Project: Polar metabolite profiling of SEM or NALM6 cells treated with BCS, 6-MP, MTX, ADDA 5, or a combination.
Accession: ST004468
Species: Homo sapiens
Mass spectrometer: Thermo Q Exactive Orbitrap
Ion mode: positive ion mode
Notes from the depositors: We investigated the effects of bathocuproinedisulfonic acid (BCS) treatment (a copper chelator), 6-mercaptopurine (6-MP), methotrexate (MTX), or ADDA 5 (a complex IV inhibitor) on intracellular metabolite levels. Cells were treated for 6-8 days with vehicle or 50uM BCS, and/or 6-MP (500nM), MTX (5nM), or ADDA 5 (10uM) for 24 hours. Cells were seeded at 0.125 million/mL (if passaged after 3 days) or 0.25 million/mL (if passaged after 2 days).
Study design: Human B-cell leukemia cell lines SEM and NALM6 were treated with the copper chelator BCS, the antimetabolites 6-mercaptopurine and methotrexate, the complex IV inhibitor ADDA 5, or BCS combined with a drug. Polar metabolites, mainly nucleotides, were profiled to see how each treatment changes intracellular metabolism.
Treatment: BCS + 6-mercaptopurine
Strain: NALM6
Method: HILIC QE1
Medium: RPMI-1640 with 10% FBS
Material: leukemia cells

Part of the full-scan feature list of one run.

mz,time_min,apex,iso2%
441.059,8.72,2.7e5,-
328.109,8.72,1.5e5,-
202.180,8.72,1.2e5,-
239.148,8.72,1.1e5,-
356.167,8.72,9.5e4,-
256.092,8.75,7.1e5,-
84.044,8.75,6.8e5,-
413.064,8.75,6.8e5,-
431.075,8.75,6.5e5,-
953.153,8.75,4.0e5,-
518.256,8.75,3.5e5,-
379.059,8.75,3.3e5,-
315.079,8.75,3.1e5,-
195.122,8.75,2.8e5,-
157.097,8.75,2.4e5,-
721.505,8.75,2.3e5,-
217.090,8.75,2.1e5,-
434.093,8.75,1.8e5,-
216.984,8.75,1.7e5,-
444.379,8.75,1.6e5,-
671.075,8.75,1.5e5,-
270.044,8.75,1.5e5,-
151.086,8.75,1.5e5,-
346.087,8.75,1.4e5,-
323.097,8.75,1.4e5,-
134.060,8.75,1.4e5,-
311.108,8.75,1.3e5,-
378.150,8.75,1.3e5,-
151.050,8.75,1.2e5,-
350.015,8.75,1.2e5,-
553.998,8.75,1.1e5,-
410.374,8.75,1.1e5,-
328.123,8.75,9.7e4,-
219.056,8.75,9.4e4,-
113.034,8.75,9.3e4,-
239.138,8.75,9.1e4,-
378.169,8.75,9.0e4,-
182.165,8.75,8.9e4,-
420.318,8.75,8.3e4,-
350.156,8.75,8.2e4,-
321.045,8.78,1.4e5,-
602.155,8.81,2.6e5,-
302.086,8.81,1.2e5,-
394.145,8.81,1.1e5,-
158.165,8.81,9.3e4,-
123.040,8.81,9.2e4,-
143.034,8.81,9.0e4,-
181.097,8.81,7.6e4,-
245.113,8.83,3.9e5,-
178.050,8.83,3.8e5,-
150.055,8.83,1.8e5,-
176.082,8.83,1.8e5,-
164.067,8.83,1.6e5,-
192.067,8.83,1.5e5,-
74.023,8.83,1.5e5,-
321.053,8.83,1.4e5,-
220.071,8.83,1.2e5,-
218.113,8.83,1.1e5,-
228.232,8.83,1.1e5,-
157.133,8.83,1.1e5,-
95.060,8.83,9.8e4,-
277.150,8.86,2.4e5,-
238.082,8.86,1.6e5,-
360.101,8.86,1.4e5,-
148.087,8.86,9.4e4,-
182.044,8.86,8.9e4,-
236.124,8.86,8.9e4,-
161.071,8.86,8.7e4,-
205.191,8.89,1.6e5,-
370.167,8.89,1.4e5,-
435.219,8.91,2.9e5,-
212.043,8.91,2.0e5,-
210.196,8.91,9.9e4,-
199.144,8.91,8.3e4,-
90.091,8.91,8.0e4,-
124.090,8.94,8.1e5,-
124.093,8.94,4.5e5,-
124.050,8.94,3.5e5,-
276.118,8.94,3.5e5,-
126.093,8.94,3.0e5,-
356.167,8.94,9.2e4,-
198.060,8.97,1.4e5,-
342.090,8.97,9.0e4,-
166.061,9.02,7.9e5,-
166.083,9.02,3.4e5,-
260.052,9.02,3.3e5,-
773.151,9.02,3.1e5,-
170.117,9.02,1.0e5,-
374.119,9.02,9.7e4,-
150.064,9.02,9.6e4,-
290.240,9.02,8.9e4,-
141.066,9.05,8.4e5,-
128.034,9.05,6.9e5,-
204.086,9.05,5.4e5,-
463.118,9.05,3.4e5,-
384.093,9.05,3.0e5,-
324.058,9.05,2.9e5,-
391.134,9.05,2.6e5,-
366.083,9.05,1.9e5,-
405.009,9.05,1.2e5,-
